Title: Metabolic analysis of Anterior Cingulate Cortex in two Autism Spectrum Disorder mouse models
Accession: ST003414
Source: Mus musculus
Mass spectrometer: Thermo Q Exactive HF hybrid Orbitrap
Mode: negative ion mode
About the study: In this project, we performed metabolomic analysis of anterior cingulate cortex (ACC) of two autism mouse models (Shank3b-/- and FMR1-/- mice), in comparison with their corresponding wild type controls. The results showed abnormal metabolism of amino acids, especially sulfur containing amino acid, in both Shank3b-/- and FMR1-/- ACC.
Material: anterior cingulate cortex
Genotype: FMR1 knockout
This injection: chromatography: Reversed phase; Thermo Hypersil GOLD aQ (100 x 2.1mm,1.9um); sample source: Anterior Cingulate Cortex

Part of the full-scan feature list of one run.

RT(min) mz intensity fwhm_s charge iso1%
9.67 819.911 2.3e5 5 - -
9.67 460.177 2.1e5 4 - -
9.67 922.733 1.2e5 5 - -
9.67 738.052 9.6e4 2 - -
9.68 820.096 2.5e5 2 - -
9.68 962.724 2.2e5 5 - -
9.68 235.040 1.9e5 9 - -
9.68 922.774 1.5e5 2 - -
9.68 851.253 1.5e5 2 - -
9.68 850.870 1.2e5 4 - -
9.68 1054.601 1.1e5 5 - -
9.68 922.569 2.7e5 5 - -
9.68 922.483 2.0e5 5 - -
9.68 116.952 1.9e5 16 - -
9.68 1054.510 1.4e5 3 - -
9.68 160.972 1.0e5 10 - -
9.68 962.634 9.6e4 1 - -
9.68 850.793 9.3e4 2 - -
9.68 885.422 1.9e5 3 - -
9.68 252.929 1.7e5 13 - -
9.68 851.680 1.5e5 3 - -
9.68 922.819 1.1e5 2 - -
9.69 885.667 3.6e5 2 - -
9.69 885.506 2.1e5 4 - -
9.69 820.134 1.9e5 2 - -
9.69 922.609 1.7e5 3 - -
9.69 822.094 1.4e5 3 - -
9.69 790.023 1.4e5 2 - -
9.69 1006.298 1.3e5 2 - -
9.69 1054.267 1.2e5 3 - -
9.69 851.716 1.0e5 2 - -
9.69 763.364 1.9e5 4 - -
9.69 235.907 1.4e5 3 - -
9.69 1006.482 1.3e5 2 - -
9.69 278.925 1.2e5 22 - -
9.69 851.757 1.2e5 2 - -
9.69 850.987 1.2e5 2 - -
9.70 819.838 2.5e5 2 - -
9.70 851.407 2.1e5 3 - -
9.70 962.767 2.0e5 2 - -
9.70 922.651 1.8e5 5 - -
9.70 851.564 1.6e5 3 - -
9.70 790.486 1.5e5 3 - -
9.71 962.899 1.3e5 3 - -
9.71 763.470 1.0e5 2 - -
9.71 819.800 2.3e5 2 - -
9.71 819.912 2.3e5 1 - -
9.71 819.986 2.2e5 4 - -
9.71 235.988 1.1e5 16 - -
9.71 1322.554 1.1e5 5 1 90
9.71 854.520 1.0e5 2 - -
9.71 763.297 9.4e4 2 - -
9.72 432.182 4.3e5 5 1 25
9.72 1342.195 1.6e5 4 - -
9.72 236.042 1.5e5 4 - -
9.72 737.787 1.4e5 2 - -
9.72 1006.530 1.2e5 2 - -
9.72 819.727 1.1e5 2 - -
9.72 1341.527 1.5e5 5 1 55
9.72 888.783 1.3e5 5 - -
9.72 1323.222 1.2e5 5 - -
9.72 851.329 1.0e5 5 - -
9.72 926.024 9.4e4 2 - -
9.73 1341.861 1.4e5 5 - -
9.73 235.910 1.4e5 4 - -
9.73 116.907 1.8e5 4 - -
9.73 888.744 1.6e5 3 - -
9.73 854.561 9.4e4 5 - -
9.74 885.625 2.4e5 4 - -
9.74 885.746 1.7e5 3 - -
9.74 116.933 1.3e5 6 - -
9.74 822.875 1.4e5 5 - -
9.74 790.630 1.2e5 2 - -
9.74 1341.193 1.1e5 5 - -
9.75 820.132 1.8e5 2 - -
9.75 1322.888 1.2e5 5 - -
9.75 1051.533 9.4e4 4 2 104
9.75 922.401 1.3e5 2 - -
9.75 922.778 1.1e5 2 - -
9.75 962.551 1.4e5 8 - -
9.75 851.678 9.3e4 2 - -
9.76 116.952 1.9e5 17 - -
9.76 925.814 1.0e5 3 - -
9.76 885.668 9.5e4 6 - -
9.77 160.972 1.0e5 26 - -
9.77 851.522 1.7e5 3 - -
9.77 922.733 1.1e5 3 - -
9.78 888.866 9.5e4 2 - -
9.78 115.945 2.4e5 4 - -
9.79 187.134 2.2e5 4 - -
9.79 1226.558 1.2e5 3 - -
9.79 237.978 1.1e5 37 - -
9.81 229.145 2.2e5 5 - -
9.81 235.907 1.4e5 8 - -
9.84 1283.219 9.4e4 5 - -
9.85 241.055 1.2e5 4 - -
9.86 115.916 1.4e5 6 - -
9.87 236.039 1.6e5 16 - -
9.87 115.944 2.4e5 3 - -
9.87 116.953 1.6e5 2 - -
